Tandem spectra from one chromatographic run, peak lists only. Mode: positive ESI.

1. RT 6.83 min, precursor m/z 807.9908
184.073[52] | 185.076[4] | 786.598[100] | 787.602[97] | 788.599[5]

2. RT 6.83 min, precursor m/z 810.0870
184.073[100] | 750.513[3] | 786.595[3] | 808.581[3]

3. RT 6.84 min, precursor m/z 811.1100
125.000[5] | 184.073[100] | 807.994[3]

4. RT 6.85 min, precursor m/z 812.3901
124.999[3] | 184.073[100] | 185.075[15] | 186.078[4] | 786.599[5]

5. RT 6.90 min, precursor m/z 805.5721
184.074[6] | 185.076[1] | 502.329[10] | 504.309[1] | 506.361[8] |
603.531[4] | 622.537[2] | 663.439[4] | 664.277[1] | 665.449[1] |
746.523[3] | 765.467[2] | 782.594[1] | 786.600[3] | 787.595[2] |
788.598[1] | 802.980[1] | 805.575[100]

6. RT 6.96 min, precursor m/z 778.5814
184.073[6] | 387.285[2] | 388.292[3] | 389.291[2] | 603.538[12] |
637.555[61] | 720.586[10] | 778.575[100]

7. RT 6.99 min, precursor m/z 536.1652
147.065[13] | 149.044[6] | 221.084[7] | 223.062[4] | 265.017[4] |
281.051[88] | 297.084[3] | 299.062[15] | 326.967[14] | 341.016[12] |
415.035[23] | 503.107[35] | 519.141[22] | 536.165[100]

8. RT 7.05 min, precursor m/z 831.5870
184.073[10] | 185.075[1] | 186.075[1] | 506.359[5] | 528.351[9] |
629.541[2] | 678.459[1] | 689.456[2] | 744.566[2] | 744.596[1] |
772.554[3] | 772.629[4] | 773.622[20] | 791.482[2] | 813.632[2] |
822.622[2] | 828.911[1] | 831.593[100]

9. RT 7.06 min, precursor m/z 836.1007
146.981[7] | 184.073[100] | 507.367[3] | 552.336[6] | 630.564[7] |
651.526[12] | 652.534[48] | 675.523[3] | 762.575[4] | 775.534[5] |
776.527[59] | 799.528[6] | 812.623[20] | 813.617[15] | 833.920[6] |
836.095[33]

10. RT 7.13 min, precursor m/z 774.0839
184.073[100] | 185.077[16] | 492.341[4] | 601.516[3] | 725.502[6] |
726.508[6] | 762.600[47] | 763.601[36] | 774.090[16]

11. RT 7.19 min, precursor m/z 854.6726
184.074[11] | 794.620[4] | 796.617[100] | 854.672[15]

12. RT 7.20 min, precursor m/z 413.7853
321.206[100] | 321.221[43] | 339.217[49] | 341.246[8] | 413.781[49]

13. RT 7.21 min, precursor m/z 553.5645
252.269[5] | 253.272[5] | 264.269[44] | 265.273[45] | 282.280[6] |
283.283[7] | 505.515[3] | 517.516[12] | 535.527[100]

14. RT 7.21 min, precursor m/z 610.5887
59.064[16] | 264.261[3] | 311.258[3] | 312.262[12] | 313.256[10] |
337.274[3] | 337.285[3] | 338.276[12] | 339.279[7] | 355.072[4] |
534.520[21] | 572.679[5] | 574.497[5] | 575.494[76] | 593.481[5] |
593.499[4] | 610.584[100]

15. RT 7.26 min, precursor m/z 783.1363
184.072[100] | 294.308[13] | 337.273[16] | 355.329[3] | 429.236[25] |
472.293[7] | 641.540[30] | 641.568[9] | 647.947[39] | 723.463[9] |
723.539[46] | 774.587[14]

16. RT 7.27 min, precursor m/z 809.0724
184.072[25] | 580.526[4] | 580.543[6] | 585.577[4] | 624.567[20] |
625.570[84] | 721.553[4] | 748.557[15] | 749.562[100] | 751.524[3] |
788.619[32] | 789.614[20] | 806.054[6]

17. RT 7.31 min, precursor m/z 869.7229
184.073[15] | 811.665[100] | 869.717[14]

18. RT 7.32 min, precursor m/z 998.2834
223.064[2] | 281.049[5] | 297.082[1] | 341.017[5] | 355.069[18] |
371.101[21] | 415.047[2] | 429.087[13] | 445.121[14] | 463.119[1] |
503.107[7] | 519.131[2] | 593.151[2] | 651.143[2] | 725.164[1] |
963.247[8] | 963.297[1] | 998.287[100]

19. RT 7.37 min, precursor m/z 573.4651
57.075[7] | 59.063[56] | 59.076[9] | 127.109[11] | 313.269[8] |
327.258[16] | 355.289[53] | 356.276[4] | 356.289[9] | 383.316[72] |
384.297[13] | 384.319[100] | 411.344[52] | 412.355[87] | 538.498[21]

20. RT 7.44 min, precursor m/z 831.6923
184.073[25] | 773.649[18] | 831.691[100]

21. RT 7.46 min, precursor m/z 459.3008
69.046[9] | 235.052[20] | 291.114[54] | 347.178[100] | 403.237[46] |
417.164[9]

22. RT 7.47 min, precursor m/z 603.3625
59.063[14] | 59.068[32] | 88.112[100] | 442.382[37] | 515.399[60]

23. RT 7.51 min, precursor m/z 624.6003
59.064[24] | 221.087[5] | 325.273[8] | 327.240[18] | 327.269[2] |
463.349[8] | 463.377[18] | 463.402[5] | 589.496[32] | 589.517[21] |
624.607[100]

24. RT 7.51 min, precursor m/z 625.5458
59.063[43] | 327.247[3] | 590.504[7] | 625.546[100]

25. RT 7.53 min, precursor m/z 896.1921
551.033[11] | 609.978[11] | 610.982[20] | 670.955[15] | 683.008[26] |
684.978[17] | 685.016[21] | 759.033[25] | 773.050[16] | 773.073[75] |
773.107[13] | 789.114[40] | 821.651[13] | 837.623[27] | 847.091[13] |
861.150[57] | 879.157[100] | 896.204[59]

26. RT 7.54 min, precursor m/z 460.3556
57.073[3] | 89.059[4] | 107.072[8] | 127.112[8] | 271.189[56] |
299.176[4] | 299.188[7] | 299.223[100] | 327.253[43] | 355.243[3] |
355.283[46] | 380.341[4] | 383.317[3] | 425.332[4] | 443.443[4] |
460.362[64]

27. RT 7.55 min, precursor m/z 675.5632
59.063[31] | 59.090[2] | 184.075[3] | 360.346[3] | 615.186[1] |
617.172[4] | 640.639[5] | 645.458[1] | 675.566[100]

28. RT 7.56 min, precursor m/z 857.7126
184.072[17] | 799.666[100] | 857.714[15]

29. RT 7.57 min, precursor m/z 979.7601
413.266[79] | 589.479[100] | 821.651[8] | 919.613[27] | 979.754[61]

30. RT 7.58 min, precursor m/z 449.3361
59.063[100] | 419.312[13] | 449.337[90]

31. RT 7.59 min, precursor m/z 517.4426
57.073[3] | 127.112[7] | 155.142[3] | 327.254[33] | 328.256[52] |
355.284[38] | 356.287[100]

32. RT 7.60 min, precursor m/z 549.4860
55.060[1] | 211.208[2] | 317.111[4] | 489.266[10] | 549.487[100]

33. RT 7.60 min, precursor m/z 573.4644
59.062[16] | 95.086[5] | 155.143[6] | 300.252[7] | 300.266[3] |
355.294[18] | 356.288[21] | 383.312[67] | 384.320[100] | 412.350[37] |
538.483[17]

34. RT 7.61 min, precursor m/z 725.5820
59.063[51] | 59.074[7] | 151.083[12] | 312.295[8] | 313.266[55] |
337.262[9] | 652.428[100] | 708.466[38]

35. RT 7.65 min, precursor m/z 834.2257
184.074[38] | 221.087[14] | 355.063[13] | 460.950[16] | 534.976[38] |
612.607[40] | 613.611[12] | 614.629[14] | 623.029[13] | 631.618[25] |
632.624[16] | 697.052[18] | 727.142[35] | 804.115[26] | 804.626[24] |
817.194[100] | 832.668[21] | 834.221[70]

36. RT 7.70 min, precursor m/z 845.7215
184.073[18] | 787.669[100] | 845.720[15]

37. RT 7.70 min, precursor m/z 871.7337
184.074[15] | 813.686[100] | 871.737[17]

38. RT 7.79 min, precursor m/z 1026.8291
149.024[5] | 337.274[7] | 339.288[7] | 391.283[36] | 601.517[100] |
619.527[13] | 636.554[70] | 1026.833[10]

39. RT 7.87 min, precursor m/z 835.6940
652.599[53] | 776.591[100]

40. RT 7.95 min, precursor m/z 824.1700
640.598[62] | 641.596[4] | 764.587[100] | 765.594[9] | 824.172[8]

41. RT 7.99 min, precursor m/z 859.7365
184.073[17] | 801.683[100]

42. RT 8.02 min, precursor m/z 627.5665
59.063[100] | 95.091[6] | 113.074[5] | 313.250[8] | 327.250[5] |
328.252[13] | 354.260[8] | 494.417[3] | 521.381[10] | 522.453[7] |
592.536[14] | 592.564[3] | 609.580[23] | 609.598[4] | 609.615[11] |
617.492[4]

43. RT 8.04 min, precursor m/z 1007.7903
413.265[63] | 617.509[100] | 1007.782[58]

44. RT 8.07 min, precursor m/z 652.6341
59.062[16] | 236.230[2] | 245.229[5] | 337.267[4] | 339.293[18] |
355.286[37] | 355.319[9] | 379.288[12] | 381.297[8] | 435.344[7] |
463.376[4] | 491.408[11] | 519.445[20] | 547.475[3] | 575.490[7] |
603.538[3] | 617.550[25] | 652.631[100]

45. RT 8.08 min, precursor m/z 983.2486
221.084[4] | 222.085[4] | 355.068[4] | 430.083[6] | 683.014[5] |
684.010[3] | 697.047[4] | 698.062[3] | 772.077[8] | 785.122[4] |
786.127[13] | 802.157[6] | 859.125[3] | 859.158[6] | 860.150[34] |
875.197[5] | 876.180[60] | 983.261[100]

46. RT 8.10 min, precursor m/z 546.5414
89.058[13] | 133.084[6] | 151.096[46] | 155.145[10] | 165.094[3] |
328.255[6] | 329.268[2] | 347.309[6] | 347.324[4] | 355.286[16] |
356.286[38] | 357.289[32] | 384.320[26] | 385.256[5] | 385.325[28] |
427.307[8] | 529.364[8] | 546.546[100]

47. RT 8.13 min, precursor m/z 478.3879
88.113[59] | 162.948[6] | 184.081[5] | 222.026[6] | 264.270[10] |
265.281[3] | 418.821[20] | 427.309[4] | 427.328[25] | 427.829[100] |
428.337[4] | 436.831[7] | 478.383[25]

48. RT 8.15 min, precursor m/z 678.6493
59.063[11] | 234.067[1] | 262.256[3] | 280.264[3] | 379.293[11] |
381.293[1] | 381.315[7] | 435.342[3] | 599.593[6] | 601.514[6] |
618.193[8] | 643.564[10] | 678.650[100]

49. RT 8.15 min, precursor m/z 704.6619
59.063[12] | 369.345[2] | 369.359[3] | 383.169[1] | 704.664[100]

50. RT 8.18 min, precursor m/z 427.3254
136.935[2] | 162.946[14] | 180.954[8] | 184.069[6] | 222.032[4] |
264.268[13] | 286.205[2] | 382.184[1] | 418.318[26] | 424.372[4] |
427.328[100]

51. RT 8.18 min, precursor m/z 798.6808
250.250[4] | 264.269[17] | 391.282[6] | 600.604[11] | 618.615[49] |
636.639[5] | 780.667[100] | 798.678[45]

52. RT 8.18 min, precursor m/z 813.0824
184.072[100] | 185.079[5] | 250.255[13] | 252.286[13] | 264.267[19] |
650.647[71] | 794.670[51] | 795.686[34]

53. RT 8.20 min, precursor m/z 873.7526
184.073[14] | 815.700[100] | 873.747[18]

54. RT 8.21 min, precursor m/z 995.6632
304.027[6] | 605.525[3] | 832.551[10] | 837.687[9] | 876.554[4] |
913.688[4] | 935.651[98] | 995.666[100]

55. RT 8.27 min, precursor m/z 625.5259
59.062[22] | 207.040[3] | 221.084[7] | 222.085[13] | 257.110[11] |
370.118[6] | 413.278[4] | 487.347[2] | 590.527[16] | 625.533[100]

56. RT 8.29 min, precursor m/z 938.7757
149.023[13] | 167.034[5] | 167.068[3] | 261.151[8] | 279.160[7] |
391.284[100] | 419.352[18] | 475.413[34] | 531.409[4] | 531.476[7] |
548.500[57] | 879.694[6] | 880.711[49] | 938.767[57]

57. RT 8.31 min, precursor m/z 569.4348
509.226[8] | 569.437[100]

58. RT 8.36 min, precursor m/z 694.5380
579.534[100] | 694.537[24]

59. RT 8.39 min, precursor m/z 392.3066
149.023[100] | 150.026[47] | 167.033[14] | 168.037[8] | 279.162[5] |
280.165[7]

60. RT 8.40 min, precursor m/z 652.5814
264.268[5] | 337.268[9] | 339.287[13] | 341.307[4] | 353.298[16] |
617.553[100] | 634.620[21] | 635.587[3] | 650.484[5] | 652.589[22]

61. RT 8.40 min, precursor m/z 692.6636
59.063[10] | 88.111[1] | 262.253[1] | 616.594[2] | 634.600[1] |
657.352[1] | 657.533[1] | 675.456[1] | 675.564[1] | 675.593[1] |
675.665[1] | 692.665[100]

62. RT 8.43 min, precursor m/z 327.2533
57.073[17] | 67.053[2] | 81.074[1] | 98.982[2] | 98.990[1] |
109.108[1] | 127.112[16] | 151.054[3] | 215.021[3] | 224.976[9] |
233.030[4] | 251.045[2] | 251.056[1] | 266.988[23] | 267.004[8] |
327.254[100]

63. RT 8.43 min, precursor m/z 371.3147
59.064[66] | 88.124[12] | 166.949[17] | 268.976[100]

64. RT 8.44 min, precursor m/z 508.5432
88.109[1] | 256.260[3] | 284.292[3] | 491.300[3] | 491.490[11] |
508.546[100]

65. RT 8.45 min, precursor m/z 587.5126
59.063[20] | 59.085[1] | 88.114[11] | 89.116[3] | 264.261[3] |
327.244[2] | 327.263[1] | 355.270[2] | 355.286[5] | 383.314[7] |
384.320[3] | 398.315[2] | 570.418[1] | 587.511[100]

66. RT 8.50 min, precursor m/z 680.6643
59.063[16] | 369.357[1] | 381.300[3] | 383.315[3] | 435.348[1] |
439.215[1] | 463.375[1] | 491.410[2] | 495.262[2] | 519.442[2] |
547.468[1] | 551.323[2] | 603.537[2] | 604.602[4] | 607.396[3] |
663.449[10] | 670.604[1] | 680.667[100]

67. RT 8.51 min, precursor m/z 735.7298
88.113[30] | 264.272[4] | 604.598[2] | 610.259[1] | 612.593[2] |
612.622[1] | 630.613[21] | 648.631[10] | 733.361[2] | 735.735[100]

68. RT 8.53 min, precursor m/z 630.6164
252.269[4] | 264.268[36] | 282.278[6] | 600.601[3] | 612.608[12] |
630.614[100]

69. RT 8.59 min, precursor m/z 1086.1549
221.084[4] | 668.960[3] | 683.007[3] | 695.570[5] | 695.743[4] |
727.575[3] | 742.980[3] | 788.882[4] | 802.942[12] | 876.960[13] |
890.983[4] | 891.020[2] | 965.023[32] | 965.075[6] | 1053.099[60] |
1069.092[5] | 1069.141[37] | 1086.157[100]

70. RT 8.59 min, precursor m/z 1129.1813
59.063[6] | 161.135[5] | 369.350[40] | 429.101[5] | 430.371[5] |
478.391[6] | 479.297[9] | 629.609[41] | 629.645[10] | 630.624[10] |
658.581[3] | 672.622[3] | 723.634[4] | 737.745[21] | 1024.999[13] |
1067.636[4] | 1089.001[13] | 1129.176[100]

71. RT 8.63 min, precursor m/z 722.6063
161.133[3] | 233.224[3] | 301.217[5] | 319.227[9] | 369.350[100] |
687.578[12] | 705.504[12] | 722.605[44]

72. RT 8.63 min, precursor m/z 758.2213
147.065[4] | 149.045[2] | 207.032[3] | 221.084[10] | 266.999[2] |
281.051[37] | 295.104[3] | 299.062[8] | 326.966[4] | 341.018[19] |
355.070[18] | 359.029[3] | 415.037[17] | 429.088[27] | 503.107[37] |
741.192[2] | 755.785[2] | 758.218[100]

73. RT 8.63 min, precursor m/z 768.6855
88.113[19] | 184.076[5] | 310.318[1] | 361.267[4] | 369.355[1] |
389.301[7] | 391.278[2] | 489.344[1] | 627.535[3] | 708.562[2] |
768.683[100]

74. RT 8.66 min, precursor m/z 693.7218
59.054[3] | 59.063[2] | 88.113[35] | 338.285[3] | 396.359[10] |
606.626[11] | 658.533[7] | 658.589[56] | 693.729[100]

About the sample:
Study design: Human vitreous was collected during surgery from patients with different eye diseases and profiled for amino acids and lipids. The design compares diagnosis groups: epiretinal membrane, proliferative diabetic retinopathy and retinal detachment. No treatments were applied.
This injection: run type: pooled QC; method: positive mode
Title: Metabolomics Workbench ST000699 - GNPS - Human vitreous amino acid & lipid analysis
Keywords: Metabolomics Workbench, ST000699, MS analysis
